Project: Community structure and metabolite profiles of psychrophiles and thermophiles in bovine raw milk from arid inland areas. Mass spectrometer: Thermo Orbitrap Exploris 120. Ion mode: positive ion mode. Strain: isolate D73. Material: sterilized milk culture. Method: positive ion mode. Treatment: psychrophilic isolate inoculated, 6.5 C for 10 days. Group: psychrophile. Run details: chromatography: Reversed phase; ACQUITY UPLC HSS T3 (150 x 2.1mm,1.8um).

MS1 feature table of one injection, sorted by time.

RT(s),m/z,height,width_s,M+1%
43,774.789,1.0e5,2,-
43,962.778,9.7e4,2,-
43,609.813,9.5e4,2,-
43,423.861,9.2e4,2,-
43,292.915,8.3e4,2,-
43,706.803,7.9e4,2,-
43,842.778,7.2e4,1,-
43,307.893,7.0e4,2,-
43,314.098,6.5e4,2,-
43,450.825,6.3e4,3,-
43,389.872,4.9e4,2,-
43,382.836,4.5e4,2,-
43,314.849,4.5e4,3,-
43,340.932,4.7e5,2,19
43,832.822,4.3e5,1,20
43,476.907,4.0e5,2,16
43,712.820,3.5e5,2,-
43,900.810,3.3e5,2,-
43,780.808,3.3e5,2,20
43,544.895,3.2e5,2,26
43,612.883,2.6e5,2,19
43,736.858,2.3e5,1,-
43,680.870,2.2e5,1,20
43,968.799,2.2e5,2,-
43,417.880,2.2e5,2,-
43,748.857,1.7e5,2,-
43,816.845,1.6e5,1,-
43,733.849,1.4e5,1,-
43,843.819,1.4e5,1,-
43,801.837,1.4e5,1,-
43,699.855,1.4e5,1,-
43,884.833,1.2e5,1,-
43,869.825,1.2e5,1,-
43,894.792,1.2e5,2,-
43,903.818,1.2e5,1,-
43,638.816,1.1e5,2,-
43,665.862,1.1e5,2,-
43,714.820,1.0e5,2,-
43,277.911,9.1e4,3,-
43,173.079,9.0e4,7,-
43,631.869,9.0e4,1,-
43,600.883,7.8e4,1,-
43,952.821,7.6e4,1,-
43,806.814,7.2e4,1,-
43,444.866,6.9e4,2,-
43,393.298,6.0e4,6,-
43,677.800,6.0e4,2,-
43,343.878,5.5e4,3,-
43,290.927,4.8e4,2,-
43,512.853,4.8e4,2,-
43,250.178,4.4e4,3,-
44,922.801,4.6e5,1,20
44,576.845,4.4e5,2,13
44,275.892,4.3e5,3,-
44,644.833,4.0e5,2,12
44,225.915,3.5e5,3,-
44,349.893,3.1e5,3,-
44,744.845,2.9e5,1,-
44,848.795,2.9e5,2,20
44,668.871,2.6e5,1,-
44,778.839,2.4e5,1,-
44,710.851,2.3e5,1,-
44,916.783,2.3e5,2,26
44,846.827,2.2e5,1,-
44,676.857,2.1e5,1,-
44,804.846,2.0e5,1,-
44,456.843,2.0e5,2,-
44,914.815,1.9e5,1,-
44,184.889,1.9e5,3,-
44,775.830,1.8e5,1,-
44,621.843,1.8e5,2,-
44,361.890,1.8e5,3,-
44,809.824,1.7e5,1,-
44,812.832,1.7e5,1,-
44,760.819,1.6e5,1,-
44,984.771,1.6e5,1,-
44,707.842,1.5e5,1,-
44,741.836,1.5e5,1,73
44,880.820,1.5e5,1,-
44,945.799,1.5e5,1,43
44,252.877,1.4e5,2,-
44,872.835,1.4e5,1,-
44,828.807,1.3e5,2,-
44,615.829,1.3e5,2,-
44,210.978,1.3e5,1,-
44,684.845,1.3e5,1,-
44,413.267,1.2e5,6,-
44,359.241,1.2e5,3,-
44,877.811,1.2e5,1,-
44,767.842,1.2e5,1,-
44,783.815,1.1e5,1,-
44,982.803,1.1e5,1,-
44,796.780,1.1e5,2,-
44,642.864,1.1e5,1,-
44,911.806,1.1e5,1,-
44,689.829,1.0e5,2,-
44,961.776,9.7e4,1,-
44,216.923,9.3e4,2,-
44,817.809,9.3e4,1,-
44,673.849,9.1e4,2,-
